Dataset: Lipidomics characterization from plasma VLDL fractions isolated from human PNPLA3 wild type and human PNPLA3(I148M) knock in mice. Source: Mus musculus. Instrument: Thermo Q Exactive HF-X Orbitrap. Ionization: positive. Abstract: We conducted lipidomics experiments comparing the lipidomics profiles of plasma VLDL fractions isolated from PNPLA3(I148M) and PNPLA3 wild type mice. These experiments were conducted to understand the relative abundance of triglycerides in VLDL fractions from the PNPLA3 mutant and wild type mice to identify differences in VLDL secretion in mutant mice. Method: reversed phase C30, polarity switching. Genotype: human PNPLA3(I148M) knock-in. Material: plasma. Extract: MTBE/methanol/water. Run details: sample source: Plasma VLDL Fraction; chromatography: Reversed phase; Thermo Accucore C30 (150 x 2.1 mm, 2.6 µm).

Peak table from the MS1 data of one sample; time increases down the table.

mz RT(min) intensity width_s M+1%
801.495 18.67 1.2e5 14 -
606.602 18.67 1.1e5 9 -
335.978 18.67 9.5e4 5 -
692.615 18.69 1.6e5 47 -
258.156 18.69 1.4e5 26 -
517.510 18.69 1.1e5 9 -
406.293 18.69 1.1e5 4 -
337.198 18.69 1.1e5 9 -
814.715 18.70 1.3e5 38 -
242.125 18.72 9.4e4 11 -
293.209 18.73 1.5e5 20 -
592.567 18.73 1.3e5 26 -
341.112 18.73 1.2e5 17 -
302.234 18.73 1.1e5 13 -
265.132 18.73 1.1e5 6 -
321.240 18.73 9.9e4 21 -
360.324 18.75 1.6e5 40 -
281.172 18.75 1.5e5 53 -
247.155 18.75 9.6e4 6 -
341.157 18.76 1.6e5 72 -
335.978 18.76 1.2e5 4 -
204.124 18.78 1.4e5 7 -
278.160 18.78 1.4e5 31 -
240.108 18.78 1.3e5 18 -
245.172 18.78 1.1e5 12 -
407.335 18.79 1.3e5 33 -
483.272 18.79 1.1e5 4 -
207.149 18.79 1.1e5 12 -
275.147 18.79 1.0e5 11 -
325.260 18.79 9.9e4 8 -
210.179 18.82 1.8e5 198 -
392.288 18.82 1.3e5 40 -
251.223 18.82 1.0e5 7 -
725.688 18.82 1.0e5 12 -
349.234 18.84 1.2e5 19 -
279.158 18.84 1.2e5 4 -
740.579 18.85 1.4e5 6 -
224.883 18.85 1.2e5 41 -
215.139 18.85 1.2e5 21 -
320.256 18.85 1.1e5 22 -
497.425 18.85 1.1e5 9 -
216.146 18.85 1.0e5 15 -
297.167 18.86 1.7e5 310 -
277.202 18.86 1.3e5 46 -
510.403 18.86 1.2e5 18 -
337.138 18.86 1.1e5 14 -
225.207 18.88 1.2e5 11 -
307.188 18.88 1.1e5 11 -
378.321 18.89 1.5e5 28 -
432.238 18.89 1.3e5 33 -
1071.939 18.89 1.1e5 19 -
415.303 18.91 3.0e5 256 -
241.070 18.91 1.5e5 80 -
243.019 18.91 1.5e5 16 -
283.070 18.91 1.4e5 5 -
265.132 18.91 1.3e5 11 -
541.451 18.91 1.2e5 4 -
228.146 18.92 1.3e5 8 -
271.176 18.94 1.4e5 50 -
311.145 18.94 1.3e5 28 -
353.193 18.94 1.2e5 21 -
293.197 18.94 1.1e5 13 -
267.193 18.95 1.2e5 15 -
407.335 18.95 1.2e5 15 -
321.203 18.95 1.2e5 9 -
706.594 18.95 1.1e5 7 -
319.224 18.95 9.5e4 9 -
313.235 18.95 9.2e4 8 -
252.181 18.97 1.8e5 434 -
365.192 18.97 1.6e5 77 -
760.864 18.97 1.5e5 4 -
293.209 18.97 1.4e5 32 -
240.190 18.97 1.4e5 72 -
429.319 18.97 1.3e5 35 -
217.120 18.97 1.1e5 30 -
535.502 18.97 9.5e4 5 -
286.238 18.98 1.5e5 38 -
218.108 18.98 1.4e5 11 -
201.123 18.98 1.3e5 6 -
294.939 19.00 2.1e5 291 -
751.633 19.00 1.8e5 142 -
209.165 19.00 1.6e5 121 -
251.125 19.00 1.1e5 11 -
220.106 19.00 1.0e5 9 -
304.121 19.00 1.0e5 8 -
617.635 19.00 1.0e5 5 -
207.149 19.01 1.5e5 45 -
513.420 19.01 1.5e5 62 -
703.540 19.01 1.3e5 4 -
668.618 19.01 1.3e5 13 -
534.544 19.01 1.2e5 8 -
228.117 19.01 9.6e4 19 -
243.181 19.03 1.2e5 12 -
272.186 19.03 1.1e5 13 -
761.672 19.04 1.7e5 6 -
740.579 19.04 1.2e5 8 -
266.147 19.05 1.6e5 42 -
220.935 19.05 1.4e5 9 -
381.340 19.05 1.4e5 16 -
716.632 19.05 1.2e5 10 -
785.688 19.05 1.2e5 15 -
341.266 19.07 3.8e5 398 -
333.240 19.07 1.4e5 47 -
281.160 19.07 1.3e5 33 -
740.702 19.07 1.2e5 9 -
225.207 19.07 1.1e5 11 -
238.191 19.07 9.8e4 9 -
229.105 19.08 1.5e5 42 -
562.576 19.08 1.2e5 13 -
226.155 19.08 9.8e4 5 -
277.202 19.10 1.5e5 68 -
240.153 19.10 1.4e5 71 -
281.233 19.10 1.2e5 20 -
293.197 19.10 1.2e5 17 -
524.368 19.10 9.7e4 9 -
406.293 19.11 1.2e5 11 -
315.122 19.13 1.0e5 7 -
432.238 19.14 1.4e5 8 -
210.098 19.14 1.3e5 80 -
257.114 19.14 1.2e5 6 -
261.242 19.16 1.4e5 62 -
661.661 19.16 1.4e5 12 -
204.124 19.16 1.1e5 7 -
338.217 19.17 1.6e5 229 -
261.196 19.17 1.1e5 15 -
1017.894 19.19 3.4e5 8 66
700.607 19.19 3.2e5 169 -
995.912 19.19 3.0e5 7 66
252.145 19.19 1.7e5 59 -
337.160 19.19 1.7e5 53 -
339.214 19.19 1.3e5 13 -
496.385 19.19 1.2e5 23 -
366.139 19.19 1.1e5 7 -
419.315 19.19 9.8e4 5 -
279.158 19.20 1.5e5 21 -
549.536 19.20 1.5e5 23 -
230.248 19.20 1.3e5 18 -
270.156 19.20 1.2e5 18 -
672.526 19.22 1.3e5 14 -
278.269 19.22 1.3e5 17 -
273.156 19.22 1.0e5 7 -
453.398 19.23 1.9e5 30 -
309.130 19.23 1.6e5 15 -
215.175 19.23 1.5e5 152 -
592.567 19.23 1.5e5 32 -
535.502 19.23 1.3e5 11 -
245.161 19.23 1.2e5 13 -
785.688 19.25 1.4e5 10 -
309.167 19.25 1.3e5 8 -
497.424 19.25 1.1e5 11 -
430.364 19.26 1.5e5 37 -
761.671 19.26 1.4e5 6 -
617.634 19.26 1.2e5 17 -
251.125 19.26 1.1e5 25 -
357.152 19.26 9.9e4 5 -
289.116 19.27 1.0e5 11 -
225.207 19.29 1.1e5 16 -
591.565 19.30 3.2e5 124 -
364.305 19.30 1.3e5 10 -
294.228 19.30 1.2e5 7 -
270.142 19.30 1.2e5 11 -
222.171 19.32 1.3e5 11 -
267.193 19.32 9.7e4 7 -
302.234 19.33 1.4e5 15 -
338.108 19.33 1.3e5 15 -
212.159 19.35 2.3e5 283 -
288.922 19.35 1.4e5 33 -
413.323 19.35 1.3e5 6 -
661.661 19.35 1.3e5 7 -
218.108 19.35 1.1e5 5 -
444.186 19.35 1.0e5 5 -
224.159 19.35 1.0e5 6 -
723.518 19.35 9.9e4 7 -
406.293 19.36 1.4e5 15 -
217.120 19.36 1.3e5 36 -
343.154 19.36 1.3e5 19 -
204.124 19.36 1.3e5 11 -
265.177 19.36 1.1e5 8 -
725.687 19.36 1.0e5 18 -
801.494 19.38 1.6e5 29 -
429.319 19.38 1.5e5 28 -
419.315 19.38 1.5e5 15 -
281.160 19.38 1.4e5 8 -
273.131 19.38 1.1e5 13 -
561.572 19.39 3.6e5 127 -
268.140 19.39 1.8e5 453 -
224.150 19.39 1.7e5 436 -
279.157 19.39 1.3e5 10 -
279.144 19.39 1.2e5 15 -
249.146 19.39 1.1e5 11 -
369.298 19.41 2.3e5 218 -
339.214 19.41 1.4e5 32 -
407.335 19.41 1.3e5 25 -
230.248 19.41 1.2e5 11 -
744.674 19.42 1.9e5 112 -
343.246 19.42 1.7e5 80 -
212.139 19.42 1.4e5 19 -
235.191 19.42 1.3e5 62 -
261.196 19.42 1.2e5 7 -
341.112 19.44 1.3e5 59 -
